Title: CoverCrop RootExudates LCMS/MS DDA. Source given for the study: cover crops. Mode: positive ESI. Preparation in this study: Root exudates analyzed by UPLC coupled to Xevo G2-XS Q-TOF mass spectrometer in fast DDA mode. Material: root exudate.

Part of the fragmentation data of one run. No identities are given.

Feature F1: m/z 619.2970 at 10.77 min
139.1071 : 689, 145.1320 : 1000, 194.1180 : 489, 205.1682 : 467, 261.9398 : 400, 274.9911 : 445, 290.1543 : 467, 345.2240 : 400, 385.1894 : 578, 408.3206 : 889, 468.2619 : 511, 488.7931 : 445, 490.0009 : 578, 496.8953 : 467, 506.8454 : 534, 522.4452 : 445, 538.3319 : 489, 564.3772 : 400, 566.3605 : 467, 574.2647 : 422, 574.3537 : 778, 592.1239 : 400, 598.1602 : 400, 602.3423 : 467

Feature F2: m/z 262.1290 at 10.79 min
79.0516 : 195, 109.0507 : 195, 109.1002 : 171, 123.1205 : 187, 135.1135 : 211, 137.0423 : 236, 137.1282 : 154, 149.0629 : 179, 159.0267 : 301, 170.0941 : 171, 173.0910 : 163, 176.1926 : 171, 180.0653 : 179, 192.0997 : 187, 193.0958 : 390, 203.0927 : 171, 203.1316 : 171, 215.0812 : 171, 220.1001 : 146, 232.1124 : 268, 235.0564 : 171, 244.1180 : 179, 246.1238 : 293, 246.1323 : 228, 247.1345 : 1000, 248.1200 : 195

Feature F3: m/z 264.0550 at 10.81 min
69.0314 : 222, 69.0700 : 200, 77.0412 : 456, 79.0537 : 200, 81.0753 : 233, 95.0827 : 278, 118.9174 : 222, 123.1115 : 222, 136.9352 : 745, 136.9893 : 233, 138.0252 : 634, 138.0722 : 200, 139.1172 : 222, 140.9860 : 211, 141.0735 : 233, 148.0764 : 300, 148.0843 : 211, 153.0205 : 200, 164.1523 : 644, 164.8726 : 600, 183.0557 : 289, 203.1141 : 456, 206.0963 : 244, 207.1109 : 211, 208.1066 : 222, 222.1238 : 267, 223.2010 : 200, 235.1430 : 733, 236.1125 : 200, 248.0883 : 311, 249.0458 : 211, 249.0725 : 1000, 249.1544 : 456, 250.0818 : 222, 262.0656 : 211, 264.0587 : 278

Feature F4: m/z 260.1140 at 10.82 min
95.0838 : 115, 107.0820 : 99, 136.1158 : 74, 155.0388 : 103, 201.0490 : 136, 204.1827 : 78, 220.0541 : 111, 230.1112 : 82, 231.0812 : 86, 231.0955 : 243, 231.1137 : 202, 233.0666 : 82, 244.1118 : 115, 244.1616 : 82, 245.1184 : 1000, 246.1243 : 164, 246.1354 : 249, 258.1207 : 103

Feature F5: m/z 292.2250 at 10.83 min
56.9686 : 394, 105.0307 : 165, 121.1023 : 165, 122.1069 : 229, 137.1388 : 266, 141.0780 : 348, 141.9131 : 229, 143.0634 : 248, 145.1026 : 165, 149.0274 : 183, 151.1433 : 165, 153.0016 : 257, 168.1463 : 257, 169.0221 : 229, 188.9628 : 202, 207.0867 : 183, 210.1980 : 1000, 214.1396 : 229, 215.1042 : 183, 220.1432 : 220, 222.1497 : 229, 223.1505 : 202, 232.2166 : 183, 233.1895 : 165, 246.2287 : 183, 249.2179 : 404, 250.1523 : 239, 251.0458 : 442, 265.0995 : 193, 276.1681 : 174

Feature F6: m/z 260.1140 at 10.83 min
67.0612 : 168, 79.0544 : 91, 118.9309 : 100, 119.0846 : 100, 124.0869 : 100, 133.1043 : 91, 136.9294 : 86, 136.9398 : 109, 141.0054 : 86, 159.0762 : 91, 178.8797 : 114, 201.0508 : 168, 219.0561 : 95, 230.0994 : 95, 232.0931 : 186, 232.2124 : 100, 245.1198 : 1000, 246.1284 : 432, 251.0881 : 109

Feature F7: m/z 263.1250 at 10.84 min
91.0527 : 269, 92.0502 : 167, 93.0656 : 185, 106.0200 : 195, 109.0462 : 185, 121.1038 : 213, 132.0595 : 185, 133.1005 : 185, 134.1004 : 185, 146.0877 : 241, 147.1236 : 222, 152.9678 : 278, 161.0980 : 250, 167.0032 : 167, 173.0829 : 222, 177.1534 : 232, 179.1366 : 260, 191.9225 : 222, 193.0984 : 315, 194.1031 : 195, 207.1000 : 250, 208.1110 : 612, 215.0762 : 167, 220.1355 : 176, 221.1144 : 204, 221.1907 : 250, 222.1251 : 510, 235.1380 : 213, 247.1285 : 204, 248.0757 : 1000, 248.1372 : 167, 249.0695 : 723, 263.1278 : 603

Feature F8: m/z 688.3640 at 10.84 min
117.9632 : 639, 133.0883 : 556, 200.8634 : 583, 214.1215 : 806, 245.1532 : 500, 296.1766 : 723, 318.1659 : 528, 343.2218 : 611, 361.6976 : 583, 383.2059 : 500, 386.1848 : 528, 439.2385 : 583, 463.2571 : 667, 506.7215 : 723, 558.0438 : 667, 599.6245 : 1000, 606.8617 : 500, 608.0350 : 500, 620.3257 : 667, 631.3918 : 500, 646.9725 : 667, 648.4602 : 556, 658.9231 : 500

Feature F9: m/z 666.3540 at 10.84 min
133.0791 : 462, 199.0745 : 692, 205.1789 : 462, 226.1709 : 821, 280.0144 : 1000, 305.2613 : 513, 326.0735 : 615, 384.3469 : 462, 404.6689 : 513, 441.2316 : 513, 504.2674 : 641, 541.3995 : 615, 547.5715 : 795, 560.1425 : 641, 584.9501 : 462, 586.0260 : 743, 611.3145 : 513, 624.2353 : 462, 632.9022 : 538

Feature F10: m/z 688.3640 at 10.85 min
114.1349 : 1000, 126.9571 : 442, 222.0429 : 604, 253.1614 : 814, 261.2262 : 488, 288.0114 : 419, 290.9847 : 465, 325.1487 : 581, 374.2272 : 604, 385.1964 : 488, 387.8432 : 488, 401.8318 : 698, 435.1040 : 465, 459.1256 : 581, 486.0733 : 744, 489.3078 : 535, 491.3076 : 558, 503.0960 : 419, 557.3087 : 581, 563.2792 : 419, 606.2763 : 558, 612.3132 : 721, 665.8950 : 419, 672.3517 : 419

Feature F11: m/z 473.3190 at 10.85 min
94.0676 : 775, 105.0713 : 254, 121.0942 : 338, 123.1145 : 254, 174.0789 : 1000, 247.0659 : 704, 249.0378 : 282, 269.1870 : 296, 269.8574 : 366, 310.1890 : 352, 315.1678 : 620, 341.9340 : 282, 344.1351 : 254, 349.0792 : 254, 372.1333 : 366, 377.8351 : 324, 389.1255 : 296, 394.4175 : 352, 427.1973 : 268, 433.2189 : 718, 433.2716 : 577, 441.4410 : 254

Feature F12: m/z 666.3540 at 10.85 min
105.0706 : 241, 105.0770 : 1000, 228.1329 : 208, 247.0227 : 250, 265.1306 : 218, 275.1535 : 187, 295.1049 : 208, 311.2563 : 218, 331.2338 : 250, 385.1802 : 198, 389.1813 : 354, 421.7748 : 281, 439.2569 : 239, 441.7390 : 239, 450.1266 : 187, 457.8587 : 198, 494.9605 : 187, 495.4013 : 208, 504.8457 : 385, 512.8364 : 198, 524.9663 : 218, 535.7357 : 187, 539.3157 : 239, 540.1146 : 291, 567.2870 : 229, 569.4841 : 281, 581.0637 : 187, 583.8585 : 187, 591.3924 : 239, 613.8177 : 354, 625.3683 : 229, 637.7150 : 385, 658.7554 : 260
